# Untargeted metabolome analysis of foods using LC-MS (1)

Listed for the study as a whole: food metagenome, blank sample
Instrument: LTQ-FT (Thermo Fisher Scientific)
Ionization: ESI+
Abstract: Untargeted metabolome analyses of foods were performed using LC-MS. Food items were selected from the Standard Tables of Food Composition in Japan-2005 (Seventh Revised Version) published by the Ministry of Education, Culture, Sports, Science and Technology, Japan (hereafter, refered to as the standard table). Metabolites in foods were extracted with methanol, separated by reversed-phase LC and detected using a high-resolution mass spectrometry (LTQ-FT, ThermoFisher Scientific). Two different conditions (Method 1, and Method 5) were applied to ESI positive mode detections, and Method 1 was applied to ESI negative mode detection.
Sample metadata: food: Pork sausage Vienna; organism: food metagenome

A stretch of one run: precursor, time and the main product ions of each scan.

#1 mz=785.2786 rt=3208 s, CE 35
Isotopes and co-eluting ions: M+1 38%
strong (>30%): 478.3106
medium (5-30%): 646.3500 740.2856 756.7729 767.0903
weak (<5%): 450.3569 460.2139 473.1110 479.3641 508.2006 595.4498 627.2269 637.1525 670.2723 739.0179 757.4789 768.3334

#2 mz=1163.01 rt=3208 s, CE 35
strong (>30%): 920.6630 1024.3380 1112.2843
medium (5-30%): 1047.6079 1144.3757

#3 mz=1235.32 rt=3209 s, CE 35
strong (>30%): 603.7695 690.6102 1063.5378 1079.1949 1096.5037 1123.6646 1135.4344
medium (5-30%): 755.3734 899.9958 956.4302 1198.7280

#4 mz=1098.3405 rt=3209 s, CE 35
strong (>30%): 980.9850
medium (5-30%): 498.2169 959.5669

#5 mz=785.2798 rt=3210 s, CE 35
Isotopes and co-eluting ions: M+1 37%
strong (>30%): 478.3293
medium (5-30%): 460.2593 535.0311 767.4615
weak (<5%): 690.3127 710.6349 752.4027

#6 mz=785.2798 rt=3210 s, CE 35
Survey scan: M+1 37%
strong (>30%): 478.2277 479.3304
medium (5-30%): 307.9984 700.8046 750.2755 761.3503 768.2496
weak (<5%): 362.1735 461.3529 481.7423 488.3732 555.7094 630.1139 654.1901 659.9942 710.8831 713.8444 718.5450 726.4803 741.6358 753.6532

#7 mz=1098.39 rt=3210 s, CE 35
strong (>30%): 848.8147 872.6292 906.4247 929.2808
medium (5-30%): 644.9610 736.7832

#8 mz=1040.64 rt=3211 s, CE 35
strong (>30%): 553.8842 567.4709 629.8220 739.0877 909.0869 1021.5328 1027.1626
medium (5-30%): 418.9198 665.3635 902.3300

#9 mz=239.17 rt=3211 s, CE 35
strong (>30%): 85.9685 111.9330 153.9765 221.0760
medium (5-30%): 193.1079
weak (<5%): 132.9810 151.0853 210.9774 216.0744 224.0269

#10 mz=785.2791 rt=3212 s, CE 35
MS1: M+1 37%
strong (>30%): 478.3721
medium (5-30%): 460.3571
weak (<5%): 752.8134 767.6768

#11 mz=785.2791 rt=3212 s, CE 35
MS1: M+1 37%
strong (>30%): 478.4102 479.3661
medium (5-30%): 589.5032 688.4790 709.5784 750.3013 758.9393 763.7465 768.3516
weak (<5%): 298.1595 417.2921 460.6657 480.0900 611.3350 639.5542 670.3888 693.5197 713.9395 742.3351 764.4943 767.0453 769.1699

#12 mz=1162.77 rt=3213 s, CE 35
strong (>30%): 649.6316 980.3549 996.2069 1012.1091 1046.5442
medium (5-30%): 596.7203 844.0305 874.6931 1052.1248 1066.2164 1079.9607 1114.3317 1143.9382

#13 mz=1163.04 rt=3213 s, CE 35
strong (>30%): 965.6121 1114.9229 1116.7222 1125.3087 1135.3906 1137.1582
medium (5-30%): 935.3007 1063.8960 1119.6866 1144.7573
weak (<5%): 408.7421 930.7765

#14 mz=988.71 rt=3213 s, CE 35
strong (>30%): 610.3823 656.2531 689.3167 801.0497 872.5105 902.6709 930.3013 940.4999
medium (5-30%): 431.4476 510.0328 633.5284 641.3719 654.6733 680.8990 706.6136 709.4111 761.8643 770.8200 778.4546 796.1281 803.4886 829.8025 846.4828 847.5160 880.9323 891.5505 915.2598 939.4800 944.8324 948.5942 956.9307 969.1113 970.3524 975.2952
weak (<5%): 507.7277 678.9926

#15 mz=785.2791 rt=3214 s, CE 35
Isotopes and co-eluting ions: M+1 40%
strong (>30%): 478.2570 479.2671
medium (5-30%): 434.4110 451.4186 461.3149 465.1024 689.4361 710.1664 738.7214 755.7064 768.3095
weak (<5%): 460.3419 462.7845 475.5113 508.3828 539.8767 581.9607 597.3533 611.5240 656.3865 676.9860 711.4575 714.8220 731.0977 743.9724 754.4547 756.6572 765.1127

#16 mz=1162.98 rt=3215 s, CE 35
strong (>30%): 948.8153
medium (5-30%): 826.2880 854.3629

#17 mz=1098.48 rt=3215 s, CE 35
strong (>30%): 999.8597
medium (5-30%): 556.7736 653.3904 695.6642 932.4102 952.0018 1049.4291 1067.0066 1079.8528 1094.5913
weak (<5%): 296.9326 671.4916 930.3024

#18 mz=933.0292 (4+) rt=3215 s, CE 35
strong (>30%): 1080.7460 1124.8538 1975.2263
medium (5-30%): 670.5703 688.7565 740.7405 776.2103 797.4164 804.8008 821.0207 833.8390 846.3013 872.1924 905.2910 911.8975 912.6381 918.5477 950.6476 959.1290 983.1435 1033.8224 1034.6882 1061.4036 1081.7603 1089.6560 1096.4838 1125.7059 1156.7395 1220.4489 1239.8741 1368.5905 1947.1101 1962.6605 1968.2037 1983.0007 1988.2941

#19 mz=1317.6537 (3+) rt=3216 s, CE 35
strong (>30%): 1955.7389
medium (5-30%): 1764.3300 1895.8517 1899.8329 1924.9669 1939.9103 1954.3353
weak (<5%): 1418.9078 1452.8287 1694.4618 1786.4905 1882.6757 1960.7965 1991.4833 1998.4042

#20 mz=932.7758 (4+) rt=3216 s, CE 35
strong (>30%): 1999.7258
medium (5-30%): 983.4942 1125.5261 1876.1105 1957.3173 1969.0931
weak (<5%): 444.2898 751.2530 776.4798 872.3336 949.7652 1032.2578 1034.3821 1080.7844 1081.9751 1089.5627 1090.4563 1095.7639 1119.7275 1124.7690 1878.6481 1928.8751 1988.2699

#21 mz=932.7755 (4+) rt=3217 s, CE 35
strong (>30%): 819.8272 871.9971 911.7635 918.9379 983.2380 1033.9189 1080.7789 1081.7623 1089.5566 1096.0496 1124.5388 1125.3510 1162.5317 1939.4569 1983.9529 1995.1868
medium (5-30%): 740.8980 776.0742 805.0927 833.6100 846.2589 876.3399 883.4415 900.5308 949.7366 982.6358 1052.2675 1059.6433 1060.8691 1090.3733 1119.9979 1156.3337 1220.5851 1367.5292 1368.6027 1842.3253

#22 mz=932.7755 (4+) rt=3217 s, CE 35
strong (>30%): 833.5737 872.0511 883.0620 982.6204 983.3782 1080.7808 1081.7148 1089.5675 1095.9893 1125.2380
medium (5-30%): 444.2299 541.0565 655.7580 684.4056 741.0087 776.0914 777.0270 805.9142 820.1967 821.2261 876.2550 911.8621 918.7785 1033.5947 1034.3955 1060.6478 1090.3180 1119.6084 1124.4038 1151.8140 1162.3069 1220.7598 1240.1870 1367.6174 1997.2233 1999.0637

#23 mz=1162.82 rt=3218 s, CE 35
strong (>30%): 955.2797 958.0146 1108.0771 1142.8770
medium (5-30%): 339.1115 472.4251 787.9526 1035.7705 1055.0532 1103.6724 1135.7244 1144.5178

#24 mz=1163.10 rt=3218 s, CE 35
strong (>30%): 1102.2032 1120.0151 1144.7864
medium (5-30%): 1065.6376 1146.0770
weak (<5%): 787.7365 999.3702

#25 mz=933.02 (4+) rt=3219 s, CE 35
strong (>30%): 1987.7833 1992.4392
medium (5-30%): 1089.5319 1125.0685 1951.4369 1963.6316 1967.1271 1982.6564 1999.6385
weak (<5%): 712.2170 740.8971 833.4984 876.3905 918.1411 950.4423 983.0095 1059.8047 1080.5735 1081.6348 1090.4874 1096.3398 1220.7053 1239.7755 1367.5720 1826.1697 1915.5316 1957.2952 1978.7687 1991.4318 1996.0128

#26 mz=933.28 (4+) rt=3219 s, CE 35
strong (>30%): 1968.4353 1999.8737
medium (5-30%): 950.1055 1124.7485 1778.9924 1881.6345 1942.7560 1957.2078 1962.9847
weak (<5%): 740.6652 776.4155 782.7084 804.9428 833.5179 846.6052 870.7303 900.4240 917.6102 918.6381 983.8372 1024.8040 1034.3767 1034.9774 1061.1340 1080.9899 1090.6802 1182.2864 1220.7246 1275.3335 1846.6471 1852.1837 1940.4156 1952.7800 1965.3236 1966.4332 1980.3300

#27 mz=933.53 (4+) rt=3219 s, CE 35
strong (>30%): 776.6498 833.4300 982.9582 1080.6892 1089.8894 1124.7104 1125.4819 1932.0216 1947.6873 1996.8303
medium (5-30%): 444.2563 740.9564 750.5833 846.0488 876.4133 882.8581 918.5708 978.4661 983.8872 989.6703 1005.3227 1032.6658 1034.0989 1061.0714 1081.7828 1082.8818 1090.9543 1095.9270 1162.9685 1182.2144 1220.5605 1221.6948 1865.7800 1894.7428 1929.5089 1935.0602

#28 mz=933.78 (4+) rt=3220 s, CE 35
strong (>30%): 872.2972 1089.8666 1125.0126 1945.9044
medium (5-30%): 444.3113 741.1901 742.0459 751.0612 777.2905 821.0535 833.6864 834.8192 867.5440 876.1286 900.6088 911.7470 982.8955 983.7458 1024.7269 1034.6270 1080.7791 1081.7504 1083.2642 1096.0857 1125.9451 1156.1943 1220.8466 1221.7837 1239.7209 1325.4264 1367.7133 1827.9430 1881.1278 1943.4480 1956.9701 1963.6691

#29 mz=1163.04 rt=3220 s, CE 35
strong (>30%): 792.0154 1145.4580 1146.4980
medium (5-30%): 774.8674 853.5422 1104.8624 1120.7468

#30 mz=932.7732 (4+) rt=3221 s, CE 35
strong (>30%): 833.5484 872.3010 983.0807 1080.5955 1089.6375 1096.0298 1124.9448
medium (5-30%): 741.2978 776.7399 805.4837 819.8129 820.8663 868.1229 875.5712 882.8077 883.9581 911.9583 949.7559 953.9146 977.2895 1033.8647 1046.1216 1052.7200 1060.8298 1081.6775 1119.8185 1125.9929 1151.9492 1220.6597 1240.1776 1367.5618 1368.5592 1929.6158 1949.8151 1959.0714 1998.6697

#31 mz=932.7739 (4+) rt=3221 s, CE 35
strong (>30%): 1080.7729 1124.5940 1125.4006 1914.9275 1985.3099 1992.1560 1995.1051
medium (5-30%): 444.2618 776.2892 777.3079 833.2852 872.2630 875.8522 884.0822 912.2354 949.8467 955.9372 982.5838 983.2493 983.8762 1024.0979 1060.7850 1081.9718 1089.4946 1090.2461 1096.1036 1096.8879 1119.7156 1162.8730 1220.4250 1221.5393 1367.5690 1841.4205 1957.0076 1977.8466 1986.2874

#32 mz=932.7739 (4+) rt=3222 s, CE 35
strong (>30%): 1080.8042 1089.5004 1124.7927 1940.9994
medium (5-30%): 630.1318 684.4686 741.1196 750.4121 776.4681 819.6763 833.4116 846.1588 871.9583 876.2462 882.8256 912.0400 917.5698 918.4997 949.8117 982.7842 1033.9280 1060.8719 1081.8027 1095.9834 1119.6655 1151.9354 1156.6917 1162.0381 1220.5690 1239.9133 1367.6958 1916.8738 1944.7855 1954.0227 1966.6667 1986.7108

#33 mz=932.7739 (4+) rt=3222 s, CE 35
strong (>30%): 982.8237 983.6262 1080.7655 1081.8467 1089.5574 1090.4152 1096.0955 1124.9363 1125.9196 1941.4172 1999.6843
medium (5-30%): 444.1683 630.2731 740.9961 776.2273 776.9862 804.9495 806.0453 820.7000 834.1313 872.0909 872.7748 876.4093 883.4451 900.7994 1033.7844 1034.6371 1060.8772 1082.9399 1162.7083 1220.7333 1239.8411 1367.5822 1368.4889 1955.4366 1960.5314

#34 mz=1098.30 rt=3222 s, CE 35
strong (>30%): 341.4714 932.3910 1076.6340

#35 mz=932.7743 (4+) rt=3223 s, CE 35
strong (>30%): 983.3173 1034.2625 1080.8137 1124.8635 1125.5780 1822.0265 1968.4454 1985.4515 1996.4270
medium (5-30%): 541.6284 630.2996 740.8383 741.5442 750.5477 776.7307 833.5995 868.1998 872.2726 876.0391 883.6317 901.0309 912.1141 919.1297 949.8052 990.1143 1005.4695 1081.8135 1082.6931 1089.5526 1096.2896 1368.2797 1874.1848 1945.2639 1988.7577 1997.6207 1998.7714

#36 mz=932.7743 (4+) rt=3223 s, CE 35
strong (>30%): 1089.3152 1124.9260 1998.8282
medium (5-30%): 444.1559 630.3449 750.3376 776.3649 867.7151 872.0614 876.3615 882.8687 893.2914 911.7168 918.6729 982.8560 983.4927 1023.9365 1033.8047 1036.0990 1061.2284 1080.8871 1081.7367 1090.0437 1096.0066 1097.5654 1119.7053 1151.8376 1220.5687 1367.6599 1915.8707 1918.7732 1940.4586 1960.6158 1987.8812 1988.6530 1991.8363

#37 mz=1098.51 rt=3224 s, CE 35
strong (>30%): 594.4385 972.3702 1061.1200
medium (5-30%): 865.4510 1011.7719
weak (<5%): 535.9266

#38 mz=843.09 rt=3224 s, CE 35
strong (>30%): 664.2108 714.9823 735.6968 809.4203 824.6877
medium (5-30%): 448.0744 449.3398 597.9735 608.3780 621.1203 639.0461 668.7881 678.1929 706.9345 768.5370 771.1078 786.4839 811.3561 820.7283 826.9058 832.7819

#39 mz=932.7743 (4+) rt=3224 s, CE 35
strong (>30%): 912.3647 1034.2852 1080.8361 1081.7927 1089.9410 1090.8400 1125.0298 1162.8540 1897.1056 1932.6981
medium (5-30%): 444.1618 656.0335 684.5531 776.2709 820.7204 821.4416 834.0741 846.3314 872.2527 883.6776 900.7331 918.6113 977.4294 983.2361 983.8895 1033.0398 1060.9126 1082.8389 1089.1606 1096.2739 1096.9943 1125.9941 1156.9526 1240.3756 1994.6312 1999.8619

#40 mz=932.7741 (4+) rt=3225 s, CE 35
strong (>30%): 1080.8840 1089.4587 1124.5994 1887.8743 1889.1881 1917.6632 1934.3712 1980.2811 1985.5675
medium (5-30%): 655.8436 740.9310 776.6984 833.6467 872.2383 876.5212 900.3253 917.6862 918.6851 949.9394 976.9136 982.7144 1061.0259 1081.8567 1090.3740 1095.9066 1119.5365 1125.3906 1162.4314 1220.6543 1367.6740 1803.8881 1878.5094 1967.7599 1969.6975 1971.8586 1986.3527
